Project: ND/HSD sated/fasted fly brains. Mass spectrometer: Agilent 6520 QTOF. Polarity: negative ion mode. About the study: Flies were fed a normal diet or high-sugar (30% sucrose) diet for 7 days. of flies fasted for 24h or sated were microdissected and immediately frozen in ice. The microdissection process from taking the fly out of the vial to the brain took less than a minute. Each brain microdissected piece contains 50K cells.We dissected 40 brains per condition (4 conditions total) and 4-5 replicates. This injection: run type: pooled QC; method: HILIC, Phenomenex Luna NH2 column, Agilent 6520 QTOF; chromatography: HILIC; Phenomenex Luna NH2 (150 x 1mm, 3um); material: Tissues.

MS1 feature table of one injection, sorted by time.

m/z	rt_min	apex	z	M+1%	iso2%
520.848	24.66	2.0e3	-	-	-
253.019	24.68	1.4e3	-	-	-
212.914	24.71	1.1e3	-	-	-
537.804	24.71	1.1e3	-	-	-
392.856	24.71	8.1e2	-	-	-
439.876	24.73	2.4e3	-	-	-
657.792	24.73	1.4e3	-	-	-
598.814	24.73	7.9e2	-	-	-
175.958	24.73	7.3e2	-	-	-
742.756	24.73	7.0e2	-	-	-
477.839	24.75	1.8e3	-	-	-
272.882	24.75	1.1e3	-	-	-
623.820	24.75	7.0e2	-	-	-
285.048	24.76	1.4e3	-	-	-
138.939	24.76	1.2e3	-	-	-
700.796	24.76	1.2e3	-	-	-
595.796	24.76	9.8e2	-	-	-
295.888	24.76	8.3e2	-	-	-
313.903	24.80	7.9e2	-	-	-
492.800	24.80	7.8e2	-	-	-
114.927	24.81	8.5e2	-	-	-
390.862	24.83	1.3e3	-	-	-
640.781	24.83	1.0e3	-	-	-
630.797	24.83	8.4e2	1	55	-
400.862	24.83	8.1e2	-	-	-
354.957	24.83	7.2e2	-	-	-
196.908	24.85	1.3e3	-	-	-
630.792	24.85	8.0e2	1	58	-
373.861	24.85	7.8e2	-	-	-
441.872	24.86	1.8e3	-	-	-
176.933	24.86	1.2e3	-	-	-
150.939	24.86	8.6e2	-	-	-
614.782	24.86	7.6e2	-	-	-
287.912	24.86	7.1e2	-	-	-
252.924	24.88	1.7e3	-	-	-
275.881	24.88	8.7e2	-	-	-
581.812	24.88	7.7e2	-	-	-
197.039	24.88	7.5e2	-	-	-
700.800	24.90	1.5e3	-	-	-
502.837	24.90	1.0e3	1	36	-
621.825	24.90	8.9e2	-	-	-
285.099	24.90	7.7e2	-	-	-
596.817	24.91	1.7e3	-	-	-
392.851	24.91	7.9e2	-	-	-
143.109	24.91	7.2e2	-	-	-
330.847	24.93	1.1e3	-	-	-
233.046	24.93	1.0e3	-	-	-
254.957	24.93	7.4e2	-	-	-
317.891	24.93	7.0e2	-	-	-
332.886	24.95	8.7e2	-	-	-
537.806	24.96	1.0e3	-	-	-
408.878	25.00	7.1e2	-	-	-
984.002	25.01	7.5e2	-	-	-
155.063	25.03	1.1e3	-	-	-
431.834	25.03	9.1e2	-	-	-
168.964	25.03	8.7e2	-	-	-
276.928	25.05	7.9e2	-	-	-
640.786	25.06	9.2e2	-	-	-
490.801	25.08	1.6e3	1	44	-
208.070	25.08	9.3e2	-	-	-
595.798	25.08	8.1e2	-	-	-
252.926	25.10	1.4e3	-	-	-
157.124	25.11	1.0e3	-	-	-
786.765	25.11	7.1e2	-	-	-
270.930	25.13	9.8e2	-	-	-
358.880	25.15	1.6e3	-	-	-
285.097	25.15	7.5e2	-	-	-
942.717	25.15	7.2e2	-	-	-
621.829	25.16	8.9e2	-	-	-
413.864	25.18	1.7e3	-	-	-
254.908	25.18	1.6e3	-	-	-
276.932	25.18	9.0e2	-	-	-
330.905	25.20	1.9e3	-	-	-
522.842	25.20	8.2e2	-	-	-
199.002	25.20	7.0e2	-	-	-
392.854	25.21	7.0e2	-	-	-
339.899	25.23	1.1e3	-	-	-
630.795	25.23	8.4e2	-	-	-
255.233	25.23	8.1e2	-	-	-
233.042	25.23	8.0e2	-	-	-
812.746	25.23	7.4e2	-	-	-
285.049	25.25	1.1e3	-	-	-
597.821	25.25	9.3e2	-	-	-
312.983	25.25	9.1e2	-	-	-
544.848	25.25	7.6e2	-	-	-
356.848	25.25	7.2e2	-	-	-
314.890	25.26	1.4e3	-	-	-
432.830	25.28	1.1e3	-	-	-
276.880	25.28	9.7e2	-	-	-
544.844	25.30	8.0e2	-	-	-
551.814	25.30	7.7e2	-	-	-
313.899	25.31	9.3e2	-	-	-
186.975	25.33	2.0e3	-	-	-
311.904	25.35	2.1e3	-	-	-
176.047	25.35	1.3e3	-	-	-
640.783	25.35	9.7e2	-	-	-
196.905	25.36	1.5e3	-	-	-
413.873	25.38	1.7e3	-	-	-
408.872	25.38	7.5e2	-	-	-
613.783	25.41	8.8e2	-	-	-
254.907	25.45	1.7e3	-	-	-
176.931	25.45	1.1e3	-	-	-
332.888	25.45	9.6e2	-	-	-
272.879	25.45	8.7e2	-	-	-
212.919	25.45	8.0e2	-	-	-
733.771	25.45	7.6e2	-	-	-
176.980	25.45	7.4e2	-	-	-
340.896	25.45	7.2e2	-	-	-
595.798	25.46	1.1e3	-	-	-
596.819	25.48	1.5e3	-	-	-
330.848	25.48	9.7e2	-	-	-
354.955	25.48	7.9e2	-	-	-
254.953	25.48	7.3e2	-	-	-
98.955	25.50	8.4e2	-	-	-
155.061	25.55	1.2e3	-	-	-
390.866	25.56	1.1e3	-	-	-
373.862	25.56	8.5e2	-	-	-
285.095	25.56	7.0e2	-	-	-
553.816	25.58	1.2e3	-	-	-
442.868	25.58	1.1e3	-	-	-
551.817	25.58	8.2e2	-	-	-
98.952	25.58	7.4e2	-	-	-
236.915	25.58	7.0e2	-	-	-
364.889	25.60	8.9e2	-	-	-
150.938	25.60	7.6e2	-	-	-
177.040	25.60	7.2e2	-	-	-
288.910	25.61	1.8e3	-	-	-
490.803	25.61	1.6e3	-	-	-
196.905	25.61	1.3e3	-	-	-
339.896	25.61	1.2e3	-	-	-
285.048	25.61	1.1e3	1	28	-
691.971	25.61	1.1e3	-	-	-
176.933	25.61	9.4e2	-	-	-
233.043	25.61	9.4e2	-	-	-
535.082	25.61	9.1e2	2	59	-
561.812	25.61	7.0e2	-	-	-
554.816	25.63	1.3e3	-	-	-
276.930	25.63	1.0e3	-	-	-
1034.988	25.63	9.8e2	-	-	-
452.826	25.63	8.2e2	-	-	-
137.937	25.65	1.7e3	-	-	-
348.855	25.65	8.6e2	-	-	-
378.987	25.65	7.2e2	-	-	-
657.792	25.68	1.5e3	-	-	-
478.837	25.68	1.0e3	-	-	-
371.868	25.70	1.8e3	-	-	-
314.887	25.70	1.4e3	-	-	-
621.825	25.70	8.6e2	-	-	-
150.943	25.70	8.1e2	-	-	-
313.899	25.70	7.0e2	-	-	-
276.880	25.71	8.8e2	-	-	-
551.814	25.71	8.0e2	-	-	-
408.876	25.71	7.9e2	-	-	-
984.001	25.71	7.7e2	-	-	-
716.759	25.73	8.9e2	1	45	-
630.798	25.73	8.9e2	-	-	-
212.918	25.73	7.8e2	-	-	-
399.863	25.75	1.5e3	-	-	-
196.908	25.75	1.3e3	-	-	-
198.955	25.75	8.1e2	-	-	-
459.827	25.75	7.2e2	-	-	-
478.833	25.78	9.0e2	-	-	-
212.914	25.78	8.6e2	-	-	-
317.891	25.80	7.4e2	-	-	-
353.858	25.81	1.4e3	-	-	-
276.925	25.81	9.1e2	-	-	-
134.973	25.81	8.0e2	-	-	-
314.891	25.83	1.2e3	-	-	-
255.234	25.83	8.8e2	-	-	-
492.806	25.83	7.2e2	-	-	-
996.010	25.85	1.5e3	-	-	-
1030.012	25.85	1.0e3	-	-	-
812.748	25.85	8.6e2	-	-	-
658.790	25.86	1.3e3	1	42	-
968.001	25.86	1.1e3	-	-	-
356.993	25.86	1.0e3	-	-	-
337.064	25.86	7.9e2	-	-	-
141.018	25.88	7.6e2	-	-	-
364.892	25.90	1.1e3	-	-	-
157.125	25.91	7.3e2	-	-	-
253.021	25.93	1.2e3	-	-	-
762.766	25.93	8.4e2	-	-	-
413.857	25.95	1.6e3	-	-	-
314.895	25.95	1.4e3	-	-	-
295.889	25.95	8.0e2	-	-	-
254.957	25.95	8.0e2	-	-	-
672.755	25.95	7.5e2	-	-	-
276.883	25.96	1.2e3	-	-	-
339.899	25.96	1.1e3	-	-	-
838.743	25.96	9.0e2	-	-	-
613.787	25.96	8.8e2	-	-	-
684.788	25.96	7.6e2	-	-	-
559.807	25.96	7.3e2	-	-	-
340.898	25.96	7.3e2	-	-	-
138.937	25.98	1.6e3	-	-	-
354.855	25.98	1.2e3	-	-	-
699.794	25.98	8.4e2	-	-	-
864.739	25.98	8.3e2	-	-	-
700.799	26.00	1.1e3	1	60	-
761.765	26.00	9.6e2	-	-	-
